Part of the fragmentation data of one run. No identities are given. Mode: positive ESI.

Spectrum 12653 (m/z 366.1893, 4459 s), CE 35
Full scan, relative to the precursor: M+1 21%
strong (>30%): 123.9508 243.1118
medium (5-30%): 277.1451 348.3438
weak (<5%): 279.2565

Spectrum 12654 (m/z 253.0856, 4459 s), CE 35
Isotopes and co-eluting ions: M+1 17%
strong (>30%): 151.0227
medium (5-30%): 129.0288 151.9985 185.0462 225.1940 235.1872 238.1653
weak (<5%): 165.0942 169.1925 197.1531 211.1905 217.2394 226.2048

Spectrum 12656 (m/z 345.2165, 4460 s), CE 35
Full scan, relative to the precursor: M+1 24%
strong (>30%): 284.2536 300.1503 328.2493
medium (5-30%): 147.9994 174.0926 176.0643 191.1162 272.2808 302.2633 326.2220 327.2527
weak (<5%): 179.0068 192.1932 193.1404 202.0711 219.1747 230.2511 246.3035 247.2560 282.3313 286.2002 301.1944 309.2964

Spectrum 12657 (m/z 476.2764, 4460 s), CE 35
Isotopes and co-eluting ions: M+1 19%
strong (>30%): 335.3330
medium (5-30%): 458.4226

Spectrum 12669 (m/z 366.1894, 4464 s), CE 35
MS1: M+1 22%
strong (>30%): 123.9453 243.1844
medium (5-30%): 277.1995
weak (<5%): 320.1811

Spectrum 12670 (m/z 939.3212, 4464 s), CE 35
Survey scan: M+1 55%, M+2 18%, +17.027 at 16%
strong (>30%): 635.4333 773.2869
medium (5-30%): 567.2371 622.1158 653.5624 666.3786 715.9475 731.3189 755.2991 755.9113 772.3398 800.7553 802.1728 807.0485 810.4704 811.4073 834.3132 835.4326 848.1656 885.3957 895.6103 907.3900 909.6122 910.4799 916.8774 921.3786 922.7721 925.2762

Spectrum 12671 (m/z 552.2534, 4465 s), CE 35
strong (>30%): 405.3110
medium (5-30%): 423.2077 477.4032

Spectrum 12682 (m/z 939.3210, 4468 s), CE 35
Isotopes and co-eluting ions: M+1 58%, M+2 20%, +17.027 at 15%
strong (>30%): 635.3350 773.2091
medium (5-30%): 755.4745 783.4487 800.9044 811.6252 903.3571 921.2751 922.4890
weak (<5%): 495.3874 515.4281 607.3267 626.6095 628.2113 631.2913 681.1400 698.5367 758.8444 771.8221 775.7429 809.6284 810.4148 812.4611 836.9076 878.6226 889.2064 892.5443 895.5827

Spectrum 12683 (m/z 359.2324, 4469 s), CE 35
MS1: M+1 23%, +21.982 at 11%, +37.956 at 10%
strong (>30%): 300.2245 341.4218 342.2733
medium (5-30%): 148.0619 190.0811 193.0871 205.0864 272.2957 282.1953 324.3240
weak (<5%): 161.8897 172.0672 174.0204 176.1444 184.1329 188.1687 189.1251 191.0543 217.1840 230.1419 258.2452 261.2284 276.2789 288.2770 296.2761 314.3258 340.6749

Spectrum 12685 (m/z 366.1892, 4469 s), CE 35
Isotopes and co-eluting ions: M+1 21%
strong (>30%): 123.9108 243.2365
medium (5-30%): 277.1662 347.3159 348.2914
weak (<5%): 279.3130

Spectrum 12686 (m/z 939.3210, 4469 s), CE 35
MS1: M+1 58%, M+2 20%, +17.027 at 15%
strong (>30%): 636.4050 756.3135 773.7803 922.5334
medium (5-30%): 389.4016 408.0933 419.1226 420.3128 451.3314 490.6660 554.4993 615.2518 635.2886 737.1364 761.4302 768.8600 770.6220 774.4332 776.8349 778.6312 793.5837 794.5155 801.8194 811.0375 905.0944 908.5795 910.1896 923.1993

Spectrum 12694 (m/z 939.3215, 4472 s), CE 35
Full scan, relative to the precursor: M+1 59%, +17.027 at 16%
strong (>30%): 772.3597
medium (5-30%): 493.1581 499.2297 577.5115 601.3205 605.5471 621.3304 629.3069 635.2993 652.4725 755.3502 757.1511 768.9844 773.3816 777.8868 784.4870 791.6807 793.8911 805.9488 810.7692 847.7313 855.8630 864.8723 878.7906 895.3742 920.3000 921.6507
weak (<5%): 387.3160

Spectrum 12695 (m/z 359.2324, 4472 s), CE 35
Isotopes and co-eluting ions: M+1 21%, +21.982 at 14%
strong (>30%): 272.2325 300.1972 342.2636
medium (5-30%): 148.1135 193.1095 205.0626 282.2696 324.2208 341.2442
weak (<5%): 134.0443 172.0997 173.9921 176.1165 188.0709 189.1657 190.1581 191.1510 258.3044 259.1946 276.2719 288.2985 296.2048 323.3364 343.2924

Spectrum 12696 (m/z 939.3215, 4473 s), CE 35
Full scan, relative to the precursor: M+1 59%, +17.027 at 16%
strong (>30%): 635.3700 773.1567
medium (5-30%): 716.9811 755.4980 772.4189 800.5018 810.8266 843.6459 864.2991
weak (<5%): 502.1484 547.1905 577.3732 584.2067 659.2394 694.0194 707.7305 737.1473 765.3007 781.8211 782.8829 792.9901 811.4509 818.9800 851.0436 860.2349 865.3924 920.8934 921.6920

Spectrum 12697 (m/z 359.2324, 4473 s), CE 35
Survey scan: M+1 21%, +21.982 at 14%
strong (>30%): 272.1972 300.1965 342.2767 343.3438
medium (5-30%): 147.9966 172.0167 188.0565 190.1489 193.1896 205.0790 273.1895 282.1827 296.2432 301.2744 314.3091 324.1952 341.3315
weak (<5%): 162.1223 174.1652 176.0792 191.1355 206.0766 207.1260 217.2159 230.1802 254.2556 259.3030 325.3594

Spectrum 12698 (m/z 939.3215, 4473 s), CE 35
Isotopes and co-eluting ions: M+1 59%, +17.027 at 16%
strong (>30%): 635.1700 636.3997 683.4961 756.3154 759.9373 773.6707 774.2913 869.7620 901.8345 922.7938
medium (5-30%): 415.0146 476.9802 492.4766 621.4763 631.5744 637.1940 681.6109 779.4612 786.6291 793.4021 802.3631 840.9551 863.4723 881.4526 895.5168 898.8870 910.7469 923.7167

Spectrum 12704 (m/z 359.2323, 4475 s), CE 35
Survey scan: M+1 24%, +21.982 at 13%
strong (>30%): 272.2770 300.2144 342.2500
medium (5-30%): 148.0118 193.1477 205.1032 282.3216 324.1424 341.2760
weak (<5%): 172.0487 174.1012 188.0359 189.0412 190.0878 191.1671 259.2301 276.2353 280.2369 296.3461 314.3890

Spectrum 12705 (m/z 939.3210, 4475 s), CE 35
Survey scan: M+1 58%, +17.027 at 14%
strong (>30%): 772.4138 920.8236
medium (5-30%): 292.8812 299.2346 469.6769 485.1145 498.6562 499.5106 531.5303 561.4273 578.4113 622.8134 634.3581 698.3036 734.5151 735.7703 747.8825 755.7322 760.2327 791.5913 809.0750 813.7936 819.5507 875.5067 893.9772 895.8241 903.2720 922.4299

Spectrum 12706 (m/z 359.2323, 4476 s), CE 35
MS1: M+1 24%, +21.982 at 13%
strong (>30%): 272.1878 300.2046 341.4166 342.3041 343.3907
medium (5-30%): 148.0081 172.1546 188.1384 191.1060 205.1746 273.2064 276.2732 282.2343 296.2810 301.2589 314.2898 324.2587
weak (<5%): 174.0952 189.1108 190.1213 193.1120 206.0863 217.2345 230.1732 259.2306 283.2807 288.3045 325.3431

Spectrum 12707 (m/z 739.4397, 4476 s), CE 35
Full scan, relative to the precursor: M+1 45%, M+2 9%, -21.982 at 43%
strong (>30%): 381.2842

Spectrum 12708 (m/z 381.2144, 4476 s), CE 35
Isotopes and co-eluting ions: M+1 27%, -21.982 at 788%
strong (>30%): 353.1797 362.2822 363.3719
medium (5-30%): 209.0637 290.3144 323.2928 334.8150 371.2058 371.9397
weak (<5%): 137.9084 157.9413 166.1202 172.2102 227.0958 228.0862 237.0180 263.0679 276.3450 277.2688 296.0629 297.2976 301.8487 303.2328 318.1870 321.2517 349.6656 364.1969 373.3472

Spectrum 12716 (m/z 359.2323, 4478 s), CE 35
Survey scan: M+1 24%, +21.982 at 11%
strong (>30%): 272.2194 300.2061 342.2923 343.2634
medium (5-30%): 148.1136 188.1218 193.2053 205.0758 273.1958 276.2336 282.3411 296.2820 301.2361 314.1188 324.2610 325.3438 341.2610
weak (<5%): 149.1112 171.9321 173.9865 176.0502 189.1957 190.0963 191.0706 206.0931 207.2162 230.1494 283.3205

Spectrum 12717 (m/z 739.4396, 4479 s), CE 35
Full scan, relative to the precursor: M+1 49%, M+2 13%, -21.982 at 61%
strong (>30%): 381.2811

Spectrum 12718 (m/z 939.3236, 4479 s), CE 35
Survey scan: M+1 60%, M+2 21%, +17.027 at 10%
strong (>30%): 772.4061 920.6823
medium (5-30%): 289.9257 458.5220 504.1544 585.5105 593.4803 629.6607 633.7763 650.3712 697.7982 707.7850 710.4302 715.3989 737.2566 780.5459 791.6467 800.4517 803.2353 819.4855 828.7562 833.4197 839.0997 867.4080 876.5549 893.5916 895.6890 921.6420

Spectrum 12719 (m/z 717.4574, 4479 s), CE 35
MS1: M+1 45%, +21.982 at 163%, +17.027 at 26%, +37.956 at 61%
strong (>30%): 409.1008 569.4750 570.5147 671.2473 681.3013 698.4814 699.3538 700.3421
medium (5-30%): 348.3404 359.1547 408.3691 487.6503 537.7757 547.5148 554.4084 587.1157 588.2779 589.4221 615.3050 633.8073 642.5909 643.4803 646.7642 652.4828 653.2106 654.3613 654.9615 707.8267

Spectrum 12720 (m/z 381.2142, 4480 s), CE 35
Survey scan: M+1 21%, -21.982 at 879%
strong (>30%): 290.3102 353.2386 363.3472
medium (5-30%): 263.1523 279.3124 307.3097 318.3753 359.4135 362.3894 372.2433 372.9849
weak (<5%): 166.0112 175.1267 181.0616 187.1700 191.1704 198.2386 213.0922 215.0209 229.1878 235.2571 265.2902 298.7941 302.2836 320.2394 321.1013 323.3586 330.3258

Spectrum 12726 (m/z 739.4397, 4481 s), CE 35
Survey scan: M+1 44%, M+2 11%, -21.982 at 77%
strong (>30%): 381.2966

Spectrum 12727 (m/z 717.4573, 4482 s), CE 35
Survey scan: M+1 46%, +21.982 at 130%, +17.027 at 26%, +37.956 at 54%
strong (>30%): 409.2560 570.6100 699.3466
medium (5-30%): 313.9320 405.4844 407.3123 410.3146 466.2603 469.3269 510.6047 552.2794 561.5323 569.6500 588.6202 617.6700 629.8007 642.4782 643.1921 646.5842 663.5106 671.2006 672.1016 673.5225 685.2972 691.6019 695.8588 698.4206 709.2476

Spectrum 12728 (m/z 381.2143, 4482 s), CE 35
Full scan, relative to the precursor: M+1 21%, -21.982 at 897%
strong (>30%): 363.3534
medium (5-30%): 235.1607 290.2081 293.1838 323.3261 324.2715 335.3541 351.1384 353.3238 359.3112 362.2140 366.4121
weak (<5%): 138.1087 194.2255 212.1586 223.2617 239.0754 251.2855 258.9044 277.0691 281.2720 291.0443 295.2173 296.9788 308.2857 322.2498 336.1646 344.3954

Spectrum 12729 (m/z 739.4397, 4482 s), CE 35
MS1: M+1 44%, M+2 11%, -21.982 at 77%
strong (>30%): 381.2743 382.2966
weak (<5%): 722.4925

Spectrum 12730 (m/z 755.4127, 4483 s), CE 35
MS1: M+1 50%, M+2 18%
strong (>30%): 397.1971 635.2956 737.4920
medium (5-30%): 255.1275 335.2351 349.0621 367.4413 378.2969 380.4239 413.4529 507.5505 554.6122 561.1550 608.6031 626.0648 628.8555 630.3878 636.3891 644.5364 648.2158 711.4899 724.3111 738.6801
weak (<5%): 473.2712 525.1699 585.3046 609.8273 694.7966

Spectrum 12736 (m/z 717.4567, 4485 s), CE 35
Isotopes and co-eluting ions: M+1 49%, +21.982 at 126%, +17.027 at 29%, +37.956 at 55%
strong (>30%): 359.3948 410.3809 570.5046 699.3554
medium (5-30%): 215.1850 239.1364 292.9568 319.2901 401.4691 413.3317 463.5557 473.2374 561.3748 569.3287 574.5247 575.7193 609.7755 617.6081 619.7149 632.3678 633.6270 642.4460 644.4896 655.7466 672.4011 685.7780 687.1586 700.6049

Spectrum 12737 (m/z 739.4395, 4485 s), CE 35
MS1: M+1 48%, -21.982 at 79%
strong (>30%): 381.2847 382.3758
weak (<5%): 722.1144

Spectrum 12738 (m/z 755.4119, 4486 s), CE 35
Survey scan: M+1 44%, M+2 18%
strong (>30%): 397.1245 737.4507
medium (5-30%): 324.0461 333.3347 349.3339 388.2862 429.1987 436.4343 507.3526 523.2498 529.5374 581.4653 603.4825 607.6530 617.3171 618.6782 622.5693 633.3028 653.4811 662.9343 668.6024 681.8334 697.5753 709.1259 710.1944 736.3290 738.4531 747.4965

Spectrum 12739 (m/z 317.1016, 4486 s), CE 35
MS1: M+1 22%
strong (>30%): 233.0648
medium (5-30%): 231.0002 232.2259

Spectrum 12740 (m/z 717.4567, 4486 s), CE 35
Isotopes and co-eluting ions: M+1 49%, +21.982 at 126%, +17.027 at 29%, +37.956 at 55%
strong (>30%): 409.2556 571.4372 700.5598
medium (5-30%): 257.1613 310.2416 359.3530 589.3270 643.3757 699.9514
weak (<5%): 239.2820 241.2046 315.3017 391.4612 701.5306

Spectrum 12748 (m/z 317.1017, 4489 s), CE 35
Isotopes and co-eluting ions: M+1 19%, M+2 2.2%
strong (>30%): 233.0340
medium (5-30%): 231.0816 232.2036

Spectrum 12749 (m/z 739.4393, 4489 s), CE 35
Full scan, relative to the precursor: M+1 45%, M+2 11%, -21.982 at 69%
strong (>30%): 381.2736 382.3260
weak (<5%): 721.7652 722.5285

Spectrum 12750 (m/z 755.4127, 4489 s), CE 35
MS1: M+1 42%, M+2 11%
strong (>30%): 397.3998 617.0917 635.4101 736.8400 737.6398 738.5230
medium (5-30%): 344.9008 383.1624 420.3156 454.3942 489.2551 494.7062 497.4088 535.9546 541.5075 605.3234 614.9220 618.7331 625.2538 626.5823 631.1353 645.2971 658.8036 663.6142 681.9696 709.1744 718.6789 736.0120

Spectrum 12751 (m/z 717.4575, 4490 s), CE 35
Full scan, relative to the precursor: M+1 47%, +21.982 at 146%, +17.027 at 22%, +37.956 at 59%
strong (>30%): 409.2722 571.3947 643.4429 700.3626
medium (5-30%): 241.2435 257.1562 310.1765 359.3752 391.3170 588.6266 589.3195
weak (<5%): 239.1800 315.1400 410.3196 451.3480 538.4125 553.3027 625.5287 655.1450 682.3491

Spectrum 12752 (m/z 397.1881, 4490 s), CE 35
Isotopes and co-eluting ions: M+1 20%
strong (>30%): 379.3277
medium (5-30%): 230.0577 231.1337 271.0864 298.1098 309.2692 338.3526 339.1844 345.9795 351.3208 354.2544 355.1517 368.1939 378.4642 380.2892 388.6688
weak (<5%): 192.9687 225.1151 228.1229 237.1163 252.3091 275.3350 289.0775 303.3124 331.9390 334.3746 337.2581 387.4471

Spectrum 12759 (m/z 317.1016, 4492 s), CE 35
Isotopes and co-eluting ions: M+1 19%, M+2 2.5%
strong (>30%): 233.0112
medium (5-30%): 231.0710

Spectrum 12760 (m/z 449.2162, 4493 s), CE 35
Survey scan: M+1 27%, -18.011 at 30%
strong (>30%): 399.3106 431.2254
medium (5-30%): 245.1586 290.3249 329.2949 339.2753 353.3639 371.2372 381.2894 389.2835 413.1759
weak (<5%): 154.9406 177.1459 223.1991 259.1898 311.2784 321.3224 325.3132 327.2106 331.2855 335.3406 351.2496 355.3446 363.2250 395.2420 403.2909 411.0592 417.1544

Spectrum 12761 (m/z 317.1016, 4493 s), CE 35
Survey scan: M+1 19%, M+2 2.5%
strong (>30%): 233.0723 234.0590
medium (5-30%): 231.0845 232.1416

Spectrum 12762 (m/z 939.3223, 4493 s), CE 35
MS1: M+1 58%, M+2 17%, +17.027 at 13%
strong (>30%): 580.8623 683.4985 686.7515 746.9937 769.6555 777.3211 829.2528 877.5854 921.3321 922.0974 922.8285
medium (5-30%): 485.5870 541.7648 545.3835 565.6942 631.6917 644.3815 648.7036 681.7248 773.0882 776.5215 797.1053 801.1173 844.4047 847.6555 878.7275 889.1529 896.2245

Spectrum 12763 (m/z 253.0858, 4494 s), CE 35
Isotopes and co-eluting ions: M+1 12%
strong (>30%): 151.0289
medium (5-30%): 128.9313 169.0532 179.0699 197.1772 225.1909 235.1467 238.1096
weak (<5%): 122.9541 167.0352 193.0969 207.2284 217.1160 235.8981 239.1505

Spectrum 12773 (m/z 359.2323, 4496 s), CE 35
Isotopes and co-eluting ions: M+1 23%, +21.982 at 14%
strong (>30%): 300.2288 342.2876
medium (5-30%): 148.0253 192.9008 205.0737 272.1898 282.3339 324.3259 341.2356
weak (<5%): 172.1245 174.1707 176.1266 188.1320 189.1280 190.1112 191.1439 217.1261 230.1513 261.2184 276.2693 288.2843 296.2595 314.2453

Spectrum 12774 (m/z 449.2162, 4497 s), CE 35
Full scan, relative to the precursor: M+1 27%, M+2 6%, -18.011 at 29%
strong (>30%): 399.3535 431.2341
medium (5-30%): 245.1689 329.2101 339.1857 353.2125 371.2819 381.3198 389.3184 413.3766
weak (<5%): 154.9842 259.2001 290.3502 311.2351 321.2237 325.3244 327.2295 331.3228 335.2346 341.1739 343.2984 351.1580 355.2935 363.2500 370.6546 395.2782 412.7687 417.1900

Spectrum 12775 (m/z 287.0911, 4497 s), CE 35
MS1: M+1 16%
strong (>30%): 202.9901

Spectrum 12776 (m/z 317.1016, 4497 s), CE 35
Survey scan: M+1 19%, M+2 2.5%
strong (>30%): 233.0516 234.0648
medium (5-30%): 231.0729 232.2108

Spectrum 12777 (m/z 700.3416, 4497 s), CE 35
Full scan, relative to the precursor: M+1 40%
strong (>30%): 391.3232 553.3429 571.3151
medium (5-30%): 274.0912 310.1464 373.2753 409.4166 427.3405 625.4320 682.4899
weak (<5%): 223.1834 235.1059 392.2405 450.2881 535.5270 554.2866

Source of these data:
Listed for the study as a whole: Petroselinum crispum, blank sample
Mass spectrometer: LTQ-FT (Thermo Fisher Scientific)
This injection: organism: Petroselinum crispum; treatment: cultivation shelf grown, 34S labeled; cultivar: Paramount; tissue: root
Study: LC-MS analysis of parsley
